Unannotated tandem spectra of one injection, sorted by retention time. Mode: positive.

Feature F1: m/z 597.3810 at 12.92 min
313.228 157
351.206 177
355.259 179
409.312 183
412.362 141
433.125 219
454.493 212
462.208 145
475.209 161
493.764 154
506.403 144
509.487 237
515.034 140
516.144 134
517.441 308
518.877 163
521.062 220
534.367 273
539.394 300
541.329 311
551.376 227
552.376 420
554.555 160
565.478 179
568.288 177
579.300 999
580.283 325
588.426 337

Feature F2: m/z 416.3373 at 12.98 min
85.045 18
102.979 16
121.142 7
144.024 14
144.984 127
153.193 6
156.981 7
163.169 7
167.097 7
199.157 7
204.147 9
219.193 40
227.110 8
237.137 91
241.138 12
255.160 50
269.177 33
283.225 25
297.220 8
313.130 6
339.240 215
353.218 47
356.341 8
357.241 290
371.145 61
398.301 16
399.272 18
416.342 999

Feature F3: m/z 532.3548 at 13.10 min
319.109 47
375.172 999
431.235 811
487.297 280
532.355 50

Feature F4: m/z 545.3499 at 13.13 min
184.056 72
196.154 98
235.167 71
267.259 141
309.198 70
351.119 85
366.323 87
421.284 79
424.427 80
430.491 142
436.298 75
439.103 76
446.467 111
464.424 107
482.426 313
485.292 282
486.123 110
489.273 100
499.265 108
500.411 280
501.250 77
513.352 90
515.328 75
526.808 133
527.464 999
528.625 233
535.744 113
545.344 146

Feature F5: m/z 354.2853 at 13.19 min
103.038 999
175.007 767
255.092 13
266.961 34
280.204 14
291.345 13
296.140 12
308.161 12
309.150 46
312.198 16
336.218 143
337.206 331

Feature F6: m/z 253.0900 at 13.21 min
111.095 45
125.081 30
127.082 23
135.020 21
141.127 83
151.123 52
152.959 23
155.083 22
161.033 18
163.114 21
165.057 30
174.951 30
179.134 28
184.018 25
193.099 121
194.199 19
195.054 384
197.141 122
199.100 19
207.256 177
208.185 20
210.973 412
217.083 150
217.810 34
221.084 34
225.169 67
235.191 999
235.822 40

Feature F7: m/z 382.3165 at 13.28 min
103.007 999
119.118 16
175.039 479
175.844 34
194.215 49
206.930 46
217.129 19
241.157 18
252.041 24
265.090 20
278.196 18
283.201 18
290.175 21
294.207 22
308.359 28
322.226 51
325.190 19
326.238 44
328.361 21
337.175 591
338.225 49
340.298 31
346.383 17
347.283 44
352.227 37
354.058 17
364.238 349
365.251 127

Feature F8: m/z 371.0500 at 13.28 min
116.968 157
118.984 19
159.015 29
161.031 14
192.897 21
195.036 999
252.955 17
268.950 85
295.002 12
310.997 92
329.008 110
353.044 39
371.055 51

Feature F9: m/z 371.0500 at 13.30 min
101.126 18
111.106 48
128.966 303
146.966 165
194.976 168
227.123 34
237.015 24
241.104 297
253.081 26
259.135 822
268.258 49
268.991 56
271.257 19
294.984 118
308.181 16
311.247 80
312.324 30
313.047 32
325.311 44
326.187 48
327.146 15
328.964 999
330.046 49
339.269 15
352.429 46
353.176 442
354.181 86
355.052 356

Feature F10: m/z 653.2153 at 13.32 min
341.361 194
344.002 93
353.151 83
365.880 96
409.409 70
450.496 92
467.463 104
468.429 367
495.383 98
498.244 92
523.454 75
555.917 80
568.917 118
572.431 72
577.420 71
590.459 125
593.334 185
594.367 88
595.525 127
597.352 496
607.399 128
608.579 116
609.389 72
617.340 141
619.888 71
632.006 74
635.454 999
636.717 294

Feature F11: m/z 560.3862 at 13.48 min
222.078 89
251.182 52
307.907 61
335.341 97
361.242 54
373.288 78
388.157 45
397.258 41
403.265 155
425.468 54
430.455 57
437.292 65
441.226 61
459.286 219
461.379 106
472.770 52
479.403 105
497.272 322
500.142 82
501.031 61
502.375 53
515.392 999
518.700 42
525.098 92
528.249 52
530.919 41
542.424 394
543.406 290

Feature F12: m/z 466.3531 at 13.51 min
109.143 99
121.043 111
123.057 114
135.086 124
145.053 183
147.075 174
157.069 145
161.136 177
175.098 154
179.105 95
245.279 384
297.288 155
325.277 136
385.327 125
388.243 275
389.330 231
392.659 164
403.280 678
406.338 95
407.420 360
408.306 190
410.120 234
411.164 119
421.289 882
430.247 104
434.260 378
448.492 999
449.316 643

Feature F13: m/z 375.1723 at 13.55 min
255.231 10
263.047 491
319.110 999
375.172 515

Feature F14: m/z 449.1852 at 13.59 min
146.983 76
151.077 12
155.063 11
165.087 26
210.988 12
213.003 29
242.929 999
313.240 102
330.178 23
361.202 19
371.240 15
389.253 12
393.063 44
403.280 53
404.204 287
417.140 270
431.319 30
433.110 11

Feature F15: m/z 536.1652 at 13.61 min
147.066 76
149.045 700
167.055 143
221.084 138
223.063 84
225.043 97
239.095 58
281.051 855
283.030 22
285.009 19
299.062 999
326.966 112
341.018 84
344.976 355
355.068 22
359.029 130
377.178 26
378.182 29
379.182 13
399.004 13
415.036 151

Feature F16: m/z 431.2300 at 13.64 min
98.984 999
149.045 26
208.953 307
210.950 148
263.045 28
307.323 10
311.296 19
318.924 24
319.109 254
320.920 50
343.015 65
359.026 18
361.026 89
375.172 621

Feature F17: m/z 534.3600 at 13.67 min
90.083 16
121.164 14
144.991 14
176.992 15
184.144 13
195.002 23
222.012 26
243.100 14
264.876 17
320.116 17
323.809 16
328.307 14
338.413 14
364.998 14
375.171 72
376.175 348
377.178 432
431.233 42
432.238 389
433.241 999
474.868 26
475.884 14
488.302 85
489.304 736
505.239 19
534.361 342

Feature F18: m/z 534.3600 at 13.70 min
431.236 19
432.237 88
433.238 199
487.594 18
488.384 197
489.306 999
489.926 49
516.232 11

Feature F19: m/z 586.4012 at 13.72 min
208.103 44
309.082 65
370.356 53
397.179 78
407.233 50
415.308 97
417.395 55
431.313 232
451.396 44
455.686 47
463.837 46
481.504 84
487.319 999
488.407 52
491.324 77
492.213 47
493.440 47
495.284 45
505.428 229
521.892 69
523.391 336
526.328 130
530.322 82
532.310 44
541.354 258
545.382 56
568.465 286
569.500 890

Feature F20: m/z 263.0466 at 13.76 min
101.047 33
109.123 44
123.066 31
125.055 27
127.097 56
135.115 38
136.931 25
147.039 55
155.118 36
159.150 32
161.079 70
165.148 40
167.185 42
175.058 29
177.091 30
183.207 26
189.190 83
203.042 141
205.100 61
207.106 21
217.171 90
219.033 21
221.140 26
227.155 136
231.177 26
243.175 30
245.174 999
246.202 79

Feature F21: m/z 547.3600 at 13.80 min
336.338 20
342.264 12
362.306 74
370.168 11
393.265 11
403.298 15
406.338 17
431.373 15
432.374 34
442.437 17
446.376 18
465.239 11
484.377 14
487.427 142
488.421 87
489.356 57
491.266 36
501.366 24
502.320 559
503.190 27
505.428 20
529.381 487
530.412 999
531.283 20
531.967 18

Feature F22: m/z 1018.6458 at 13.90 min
221.200 40
357.374 68
403.474 38
518.345 56
531.341 999
532.251 834
533.448 41
604.876 32
653.401 80
664.121 52
676.818 60
848.642 31
862.236 71
892.348 47
931.709 68
945.844 48
948.488 46
957.577 63
958.274 96
959.672 92
960.368 44
963.257 87
971.442 50
973.747 49
982.502 32
1000.357 65
1001.018 197
1001.742 136

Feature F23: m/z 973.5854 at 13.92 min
263.055 32
319.077 89
375.166 606
431.280 437
487.280 999
488.290 16
917.489 18

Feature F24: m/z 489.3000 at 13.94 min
117.124 14
170.899 15
184.062 12
190.888 13
194.815 15
287.021 13
319.111 20
320.113 145
321.114 145
375.170 122
376.176 633
377.178 999
431.220 44
432.237 54
433.242 170
472.415 16

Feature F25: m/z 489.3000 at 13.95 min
375.183 12
376.164 65
377.143 115
431.275 25
432.264 320
433.207 999
433.908 47

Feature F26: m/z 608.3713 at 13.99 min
184.036 169
267.298 134
467.569 153
469.189 168
471.654 189
472.432 105
476.529 112
487.300 93
507.418 109
510.483 139
533.369 111
534.433 310
542.139 140
545.498 158
546.441 112
548.409 343
549.317 338
550.394 147
551.479 93
552.342 317
553.340 203
561.217 180
563.456 106
567.206 126
578.246 126
580.395 93
590.383 999
591.397 641

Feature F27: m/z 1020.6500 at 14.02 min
352.215 233
493.401 158
505.231 223
507.189 159
516.112 399
521.393 377
531.151 165
532.219 999
533.399 798
548.349 294
555.718 202
627.470 314
647.557 157
706.211 311
723.202 190
898.969 312
933.681 503
937.233 484
940.652 870
941.286 229
954.191 450
962.613 173
965.598 348
966.490 186
978.524 236
984.676 528
992.400 612
1003.147 779

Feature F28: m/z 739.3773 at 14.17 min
195.065 192
363.304 199
429.188 238
509.457 239
545.349 514
550.378 194
554.794 430
558.399 346
583.203 330
603.906 356
641.553 304
647.621 208
648.625 203
650.286 310
651.509 306
663.374 212
665.362 227
678.739 326
679.405 393
680.354 211
693.164 242
694.914 506
696.412 222
704.806 233
712.871 218
720.845 280
721.523 999
722.276 428

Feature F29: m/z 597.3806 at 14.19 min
183.919 166
284.211 85
355.202 157
356.068 148
434.275 93
450.410 107
456.289 102
467.385 86
485.345 95
488.364 149
495.301 188
498.472 81
508.410 165
515.319 97
516.334 144
521.383 94
522.563 89
523.496 143
534.380 398
537.327 145
538.271 115
539.455 169
541.342 109
552.342 736
565.512 160
579.470 999
580.390 396
589.244 217

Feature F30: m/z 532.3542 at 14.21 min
319.109 46
375.172 999
431.235 776
487.298 263
532.355 51

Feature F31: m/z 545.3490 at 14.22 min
96.030 12
100.113 14
104.107 23
109.081 15
115.956 11
121.065 31
125.000 18
133.086 102
165.091 44
172.871 10
179.878 11
184.073 999
185.077 322
186.078 225
209.118 16
210.085 12
247.204 39
266.321 13
291.232 92
389.151 14
431.229 17
445.212 50
479.170 13
501.276 30
528.328 19
541.695 15

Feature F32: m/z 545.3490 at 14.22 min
183.999 427
184.983 176
185.996 102
361.279 79
403.221 20
405.288 18
441.262 36
447.221 12
483.323 30
485.396 15
486.336 11
487.358 13
501.259 177
502.183 12
526.384 29
527.345 253
528.359 623
529.358 999
530.185 25

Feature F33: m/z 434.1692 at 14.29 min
95.086 138
96.056 131
98.984 920
105.064 101
117.010 255
149.045 382
163.860 116
167.054 136
191.816 135
213.106 113
223.063 999
225.042 140
230.050 106
244.997 172
255.163 102
266.970 116
281.051 436
299.062 419
321.026 311
332.130 153
348.908 103
370.029 133
377.092 282
378.094 153
382.759 127
403.726 111

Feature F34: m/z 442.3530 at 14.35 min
97.134 37
109.116 75
123.114 91
125.056 84
137.114 60
139.145 39
144.061 73
144.983 365
147.135 43
151.157 83
221.166 429
239.193 744
239.903 38
245.166 283
263.219 195
270.221 186
271.158 206
281.299 112
299.310 42
337.225 36
365.394 113
379.361 223
383.258 776
384.315 45
397.305 999
424.291 242
425.288 162
433.651 40

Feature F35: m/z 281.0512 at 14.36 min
104.963 41
109.070 26
121.057 24
150.969 25
155.194 34
163.145 41
165.203 32
167.071 31
169.119 53
175.195 24
179.014 58
193.217 62
196.983 52
203.178 23
206.143 31
207.152 38
211.198 74
221.101 431
223.167 38
225.219 22
235.183 161
237.226 33
239.134 23
245.226 244
246.129 23
253.167 30
263.177 999
264.091 54

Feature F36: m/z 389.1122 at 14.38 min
101.990 341
121.100 390
131.150 353
133.101 349
149.023 630
216.900 386
278.851 368
328.913 379
333.089 999
333.136 798
340.961 373

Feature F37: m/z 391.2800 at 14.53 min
113.059 350
137.139 13
148.987 978
161.045 17
167.036 206
261.043 297
265.232 10
279.127 999
280.019 21
317.358 11
328.293 24
332.870 11
335.156 49
346.301 43
348.962 18
373.327 67
374.298 30

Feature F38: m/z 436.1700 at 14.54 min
297.155 30
298.169 23
299.059 113
322.890 10
373.059 62
376.236 13
390.271 133
391.138 999
417.415 28
418.306 34
419.303 20

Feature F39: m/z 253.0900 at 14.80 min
59.083 220
111.115 25
113.151 37
123.123 36
125.069 25
139.142 61
141.081 26
147.185 38
151.194 82
153.089 50
155.183 40
157.043 31
165.107 39
169.018 115
175.172 51
177.188 34
181.176 58
189.163 81
193.017 175
194.966 468
196.993 144
210.233 23
211.012 794
212.041 43
217.252 214
225.190 30
235.146 999
236.100 88

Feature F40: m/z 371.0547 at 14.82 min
111.025 21
128.961 98
146.936 67
194.964 59
227.067 12
241.185 92
259.111 300
268.213 27
269.052 15
287.051 19
295.062 42
301.156 31
308.318 14
311.082 48
313.000 11
325.292 19
326.173 26
328.987 378
330.122 11
352.195 15
353.138 185
354.146 27
355.062 999

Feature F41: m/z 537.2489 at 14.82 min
147.065 64
149.045 794
150.043 147
167.055 117
168.055 50
184.073 363
221.084 167
222.086 61
223.064 99
224.064 77
281.051 819
282.051 883
299.062 968
300.062 999
322.916 76
327.226 56
327.967 69
341.018 82
342.018 124
344.976 186
345.977 262
359.028 109
360.030 190
415.036 195
416.037 692
419.852 147
478.864 108
504.102 50

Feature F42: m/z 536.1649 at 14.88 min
100.112 18
147.066 50
149.045 607
167.055 105
184.073 310
221.084 127
223.063 100
225.043 39
239.095 51
281.051 842
283.030 10
297.083 23
299.062 999
326.966 67
341.018 120
344.976 215
355.070 22
359.029 141
415.037 492
417.859 10
476.869 13
503.107 27

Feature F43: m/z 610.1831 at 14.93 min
100.112 11
147.065 17
149.045 176
167.055 32
184.073 178
221.084 276
225.042 22
239.095 118
266.999 54
268.976 14
281.051 155
285.010 274
299.062 174
326.964 10
341.020 12
344.976 59
355.070 999
359.028 13
373.078 17
400.984 116
415.037 98
418.995 61
425.330 21
489.054 15

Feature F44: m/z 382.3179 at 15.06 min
103.045 999
104.129 65
122.990 59
174.138 32
175.017 529
184.085 19
185.180 26
221.221 32
227.125 18
275.077 19
284.343 18
292.929 30
307.228 35
311.040 30
319.296 92
322.277 75
323.187 22
324.239 62
326.295 26
336.342 47
337.192 402
338.367 34
339.332 28
340.194 54
346.337 34
347.761 28
364.203 507
365.314 120

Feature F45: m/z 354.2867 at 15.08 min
103.037 999
175.069 673
266.921 124
294.139 20
309.108 42
335.706 20
336.344 86
337.205 413
337.928 12
339.081 11

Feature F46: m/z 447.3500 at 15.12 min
121.094 55
135.150 68
141.072 721
147.046 46
148.946 121
156.995 64
163.138 50
185.119 95
189.146 68
203.212 61
245.161 48
269.243 117
287.202 75
289.089 999
289.772 56
305.268 110
307.130 391
319.205 53
384.250 64
387.215 48
389.329 194
391.160 217
399.005 40
402.355 62
429.289 201
430.236 87
431.078 690
447.346 98

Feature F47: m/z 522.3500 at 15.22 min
102.055 12
104.107 438
105.111 138
106.111 24
124.999 25
184.073 999
185.077 386
186.078 278
258.109 17
339.279 17
504.336 55
522.346 83

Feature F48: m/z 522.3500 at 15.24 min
184.009 218
185.009 81
185.993 46
459.406 11
462.198 14
477.347 20
502.503 46
503.355 271
504.334 999
505.229 30

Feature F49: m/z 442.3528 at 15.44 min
123.139 27
125.147 18
145.082 73
175.115 19
221.160 68
239.196 160
242.156 78
245.256 51
263.277 27
263.940 17
270.200 73
271.164 209
281.313 16
316.257 26
325.369 15
337.274 29
351.413 14
361.335 24
365.210 17
379.247 125
383.345 146
384.249 22
397.295 999
397.927 48
410.306 17
424.331 119
425.262 63
433.518 28

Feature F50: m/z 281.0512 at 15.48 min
104.991 25
111.080 26
113.087 29
123.082 73
149.061 29
151.153 19
153.127 27
155.079 21
165.151 54
167.084 21
169.108 57
179.129 39
183.128 23
189.188 19
193.128 30
206.259 23
207.136 58
211.145 90
221.028 91
223.034 33
225.176 54
235.288 160
239.112 44
239.934 25
245.141 239
253.213 29
263.169 999
264.271 26

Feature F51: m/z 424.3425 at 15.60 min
111.150 97
144.059 119
148.932 151
157.032 102
161.080 161
165.121 130
175.211 156
189.100 204
193.055 194
203.132 98
230.175 214
241.111 123
245.117 866
253.138 126
255.130 236
263.237 530
267.226 100
269.172 263
281.177 175
283.118 296
295.167 185
309.211 196
361.115 560
365.279 513
378.428 104
379.197 578
406.232 661
407.259 999

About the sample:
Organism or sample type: Mus musculus
Acquired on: LTQ Orbitrap Velos
Study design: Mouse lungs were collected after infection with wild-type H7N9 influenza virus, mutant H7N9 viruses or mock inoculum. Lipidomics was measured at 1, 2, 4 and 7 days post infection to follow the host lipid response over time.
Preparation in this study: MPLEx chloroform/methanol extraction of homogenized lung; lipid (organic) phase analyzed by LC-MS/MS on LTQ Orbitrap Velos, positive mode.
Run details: material: lung; time: 1 days; method: lipidomics LC-MS/MS positive mode, LTQ Orbitrap Velos
Study: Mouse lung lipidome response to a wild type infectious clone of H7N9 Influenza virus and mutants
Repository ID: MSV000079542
